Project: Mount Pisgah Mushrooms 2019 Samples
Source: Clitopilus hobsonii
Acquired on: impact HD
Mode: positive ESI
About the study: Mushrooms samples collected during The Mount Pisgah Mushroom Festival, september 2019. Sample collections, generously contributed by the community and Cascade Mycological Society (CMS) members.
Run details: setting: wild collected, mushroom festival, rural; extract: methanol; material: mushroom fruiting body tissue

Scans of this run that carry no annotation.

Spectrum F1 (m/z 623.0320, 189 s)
strong (>30%): 540.0037 623.0310
medium (5-30%): 331.9419 393.9622 413.9700 415.9641 455.9819 475.9898 477.9853 541.0065 558.0146
weak (<5%): 289.9293 351.9503 457.9791

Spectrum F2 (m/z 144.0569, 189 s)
strong (>30%): 91.0241 115.0273 117.0329 117.0413 144.0567
medium (5-30%): 84.0131 84.9292 116.0360 118.0374 121.9935 123.9902 127.0297 128.0229 142.0406

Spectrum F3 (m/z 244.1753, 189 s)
strong (>30%): 198.1661
medium (5-30%): 95.0560 114.0998 124.0865 142.0995 156.1163 180.1517 199.1706
weak (<5%): 86.0680 120.0559 130.0980 130.9788 138.1030 143.1034

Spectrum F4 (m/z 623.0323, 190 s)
strong (>30%): 540.0038 623.0320
medium (5-30%): 331.9460 351.9494 393.9634 413.9693 415.9654 455.9837 475.9891 477.9853 541.0062 558.0148
weak (<5%): 457.9814

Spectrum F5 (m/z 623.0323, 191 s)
strong (>30%): 477.9853 540.0031 623.0312
medium (5-30%): 331.9409 351.9527 353.9477 393.9633 413.9701 415.9666 455.9820 475.9883 541.0078 558.0135
weak (<5%): 478.9833

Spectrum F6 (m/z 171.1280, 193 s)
strong (>30%): 72.0120
medium (5-30%): 83.0550 89.0412 171.1284
weak (<5%): 70.0321 73.0153 80.9642 90.0419 90.9471 98.9733 105.0182 121.9928 126.0999 161.9906

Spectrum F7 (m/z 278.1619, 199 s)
strong (>30%): 119.0464 120.0542 214.1419 232.1532
medium (5-30%): 91.0243 103.0271 105.0410 117.0421 118.0377 130.0400 143.0041 158.0716 204.1550 233.1549

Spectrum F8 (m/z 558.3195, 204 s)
strong (>30%): 143.0034 201.0733 202.0790 496.3132 512.3104 514.3275
medium (5-30%): 435.2283 437.2367 453.2352 494.2968 497.3224 513.3151 515.3271 556.3121

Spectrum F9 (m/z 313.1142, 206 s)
strong (>30%): 209.0611 293.2186 311.2299 313.1144
medium (5-30%): 81.0386 82.0356 95.0568 138.1029 139.1051 213.0564 265.2231 292.2143 294.2206 310.2246

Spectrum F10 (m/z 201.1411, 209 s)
strong (>30%): 114.1006 140.0826
medium (5-30%): 81.0386 97.0718 112.0851 115.1026 140.1193 141.1174 156.1529 157.1098 158.0951 183.1300 184.1339 201.1414

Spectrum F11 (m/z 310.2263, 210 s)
strong (>30%): 292.2139 310.2256
medium (5-30%): 80.0177 192.1182 194.1355 264.2173 274.2019 293.2188
weak (<5%): 138.1039 174.1091 210.1302 253.1353 264.1827 282.2314

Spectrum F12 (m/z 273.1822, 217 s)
strong (>30%): 144.0566
medium (5-30%): 95.0557 105.0407 117.0420 123.0520 130.9781 132.0559 137.0715 143.0490 145.0599 147.0225 152.9947
weak (<5%): 201.0851 253.1402

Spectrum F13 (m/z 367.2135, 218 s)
strong (>30%): 207.0947
medium (5-30%): 111.0284 123.0302 179.0979 189.0835 208.0979 349.2016 367.2084
weak (<5%): 79.0240 125.0707 180.1001 209.0994 225.1062 350.2029

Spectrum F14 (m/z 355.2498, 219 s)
strong (>30%): 140.1190 276.2190 294.2299
medium (5-30%): 81.0384 147.0935 149.1128 152.1207 161.1105 177.1061 183.1280 194.1343 212.1488 277.2191 295.2338

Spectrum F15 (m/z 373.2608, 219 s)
strong (>30%): 140.1194 177.1050 294.2307
medium (5-30%): 152.1205 178.1088 183.1293 194.1352 206.1347 212.1454 276.2190 277.2070 295.2323
weak (<5%): 107.0591 149.1096

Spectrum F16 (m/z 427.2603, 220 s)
strong (>30%): 427.2598
medium (5-30%): 198.1677 251.1576 425.2479
weak (<5%): 107.0584 109.0747 118.0602 123.0156 163.0544 225.0945 226.0964 241.0629 247.0731 408.2453

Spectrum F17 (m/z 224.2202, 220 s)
strong (>30%): 224.2196
medium (5-30%): 81.0391 95.0570 107.0215 117.0436 120.0540 140.9357 159.0702 167.0387 176.9595 177.0096 207.1385
weak (<5%): 108.9995 175.0073

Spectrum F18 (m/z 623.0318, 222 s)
strong (>30%): 477.9850 540.0037 623.0322
medium (5-30%): 331.9439 351.9515 393.9629 413.9694 415.9658 455.9850 457.9797 475.9893 541.0063 558.0158
weak (<5%): 289.9324

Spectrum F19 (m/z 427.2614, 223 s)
strong (>30%): 425.2429 427.2602
weak (<5%): 93.0426 137.0345 144.0580 147.0177 162.0376 181.1120 184.1502 193.1105 195.0885 227.0546 235.1317 297.1189

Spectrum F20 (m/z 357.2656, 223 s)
strong (>30%): 198.1660
medium (5-30%): 95.0557 126.1016 130.0981 140.1189 142.0983 163.0895 169.1128 180.1145 180.1549 198.1313 199.1701 276.2149 294.2274

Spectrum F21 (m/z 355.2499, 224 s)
strong (>30%): 126.1023 140.1192
medium (5-30%): 81.0387 163.0892 169.1121 177.1066 180.1179 183.1289 194.1360 198.1305 276.2202 277.2005 294.2310 355.2507

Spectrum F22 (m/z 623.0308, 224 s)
strong (>30%): 540.0035 623.0311
medium (5-30%): 331.9420 351.9518 393.9628 413.9703 415.9662 455.9837 475.9890 477.9852 541.0066 558.0148
weak (<5%): 289.9323 457.9743

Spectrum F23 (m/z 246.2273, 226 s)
strong (>30%): 246.2271
medium (5-30%): 70.0319 88.0464 102.0631 106.0586 137.0347 228.2155 244.1897
weak (<5%): 81.0390 95.0574 105.0427 121.0742 202.1964 229.2181

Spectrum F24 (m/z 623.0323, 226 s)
strong (>30%): 540.0029 623.0323
medium (5-30%): 331.9411 393.9630 413.9721 415.9650 455.9828 475.9896 477.9844 541.0073 558.0142
weak (<5%): 289.9296 351.9506 559.0172

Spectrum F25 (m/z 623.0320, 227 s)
strong (>30%): 477.9849 540.0033 623.0307
medium (5-30%): 331.9439 351.9516 393.9633 413.9719 415.9655 455.9832 457.9756 475.9890 541.0065 558.0139
weak (<5%): 290.9144

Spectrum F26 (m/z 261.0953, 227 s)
strong (>30%): 214.1986
medium (5-30%): 88.0454 118.0617 215.2024
weak (<5%): 98.9571 119.0580 130.9759 142.0612 147.0931 152.0885 157.0503 166.0220 171.0108 244.2065

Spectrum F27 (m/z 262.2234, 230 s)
strong (>30%): 214.1985 262.2234
medium (5-30%): 88.0457 118.0621 127.0068 135.0564 215.1998 244.2108
weak (<5%): 74.0271 81.0390 133.0784 144.0228 230.0768 235.0655

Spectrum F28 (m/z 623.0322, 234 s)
strong (>30%): 540.0036 623.0322
medium (5-30%): 331.9411 351.9495 393.9655 413.9700 415.9670 455.9817 475.9898 477.9856 541.0087 558.0150
weak (<5%): 289.9316 353.9463

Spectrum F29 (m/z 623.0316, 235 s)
strong (>30%): 477.9849 540.0035 623.0312
medium (5-30%): 289.9326 331.9454 351.9480 393.9637 413.9713 415.9660 455.9822 475.9879 541.0071 558.0145 621.4207

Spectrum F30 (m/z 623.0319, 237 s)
strong (>30%): 540.0032 623.0319
medium (5-30%): 289.9301 331.9429 351.9517 393.9615 413.9697 415.9663 455.9827 457.9788 475.9895 477.9841 541.0057 558.0151
